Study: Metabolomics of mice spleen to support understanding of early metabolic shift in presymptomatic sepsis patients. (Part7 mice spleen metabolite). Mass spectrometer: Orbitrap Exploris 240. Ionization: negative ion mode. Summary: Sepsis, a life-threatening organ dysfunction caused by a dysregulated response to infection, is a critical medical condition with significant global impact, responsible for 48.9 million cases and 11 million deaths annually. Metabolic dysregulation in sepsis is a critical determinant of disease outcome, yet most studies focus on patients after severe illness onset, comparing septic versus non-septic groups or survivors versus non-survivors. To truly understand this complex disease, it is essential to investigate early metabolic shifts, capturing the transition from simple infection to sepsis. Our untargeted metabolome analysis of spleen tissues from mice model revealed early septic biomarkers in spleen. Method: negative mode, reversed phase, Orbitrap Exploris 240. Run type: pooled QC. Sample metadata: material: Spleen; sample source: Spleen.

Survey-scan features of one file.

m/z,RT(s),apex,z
114.989,61,8.6e5,1
207.931,62,1.4e6,-
68.996,64,7.0e5,-
112.986,65,1.1e7,1
128.960,65,5.8e6,-
164.957,65,1.9e6,-
213.086,65,1.7e6,-
264.934,65,1.6e6,-
196.947,65,1.0e6,-
145.098,65,9.5e5,-
180.973,65,7.9e5,-
248.960,65,6.8e5,-
96.970,66,1.2e7,-
78.959,66,2.7e6,-
180.931,66,1.5e6,-
155.874,66,7.1e5,-
140.012,66,3.9e6,-
102.957,66,6.8e5,-
232.130,66,6.6e5,-
162.839,67,1.4e7,-
259.022,67,2.9e6,1
132.868,67,1.7e6,-
216.135,67,1.1e6,-
197.808,68,4.9e7,-
195.811,68,4.0e7,-
199.805,68,2.2e7,-
160.842,68,1.3e7,-
201.802,68,4.7e6,-
164.836,68,4.3e6,-
202.079,68,1.5e6,1
207.837,68,1.2e6,-
134.865,68,1.2e6,-
286.978,68,1.1e6,-
205.840,68,9.7e5,-
225.062,68,9.6e5,1
158.847,68,7.8e5,-
88.040,68,6.5e5,-
132.030,68,1.1e7,1
249.022,68,2.0e6,-
125.011,68,7.3e5,-
271.004,68,6.4e5,-
147.030,68,6.4e5,-
154.062,69,2.0e6,1
168.043,69,1.8e6,1
228.064,69,1.7e6,1
191.020,69,1.5e6,1
307.074,69,6.2e5,-
231.932,70,1.9e7,-
187.942,70,1.5e7,-
232.931,70,1.9e6,1
214.049,70,1.9e6,-
188.942,70,1.4e6,1
191.067,70,1.1e6,-
229.937,70,1.0e6,1
157.931,70,8.9e5,-
143.952,70,7.3e5,-
185.947,70,7.2e5,-
218.078,70,2.3e6,1
241.094,70,1.2e6,1
161.057,71,1.8e6,1
274.141,71,1.5e6,1
324.094,71,1.3e6,1
201.052,71,1.0e6,1
196.029,71,6.5e5,-
145.062,72,5.9e6,1
195.051,72,2.3e6,1
225.100,72,2.1e6,1
175.073,72,1.8e7,1
118.051,72,3.5e6,1
131.083,72,1.8e6,1
202.084,72,1.4e6,1
68.996,72,7.6e5,-
74.025,72,6.8e5,-
173.105,73,6.5e6,1
219.062,73,5.5e6,1
245.043,73,4.3e6,1
189.052,73,3.2e6,1
165.041,73,1.5e6,-
146.046,73,2.0e7,1
302.101,73,2.3e6,1
128.035,73,1.7e6,1
242.080,73,1.1e6,1
171.041,73,8.7e5,-
246.073,73,7.8e5,1
300.040,74,1.6e6,1
367.105,74,8.4e5,1
135.030,74,7.3e5,1
205.083,75,4.8e6,1
126.905,75,3.1e6,-
232.094,75,1.6e6,1
215.033,75,3.2e6,1
68.996,75,9.7e5,-
247.057,75,8.1e5,1
229.047,75,6.8e5,1
333.178,75,6.4e5,1
179.056,76,8.2e5,1
203.067,77,4.7e6,1
112.986,77,3.4e6,1
293.049,77,7.1e5,1
323.060,77,6.7e5,1
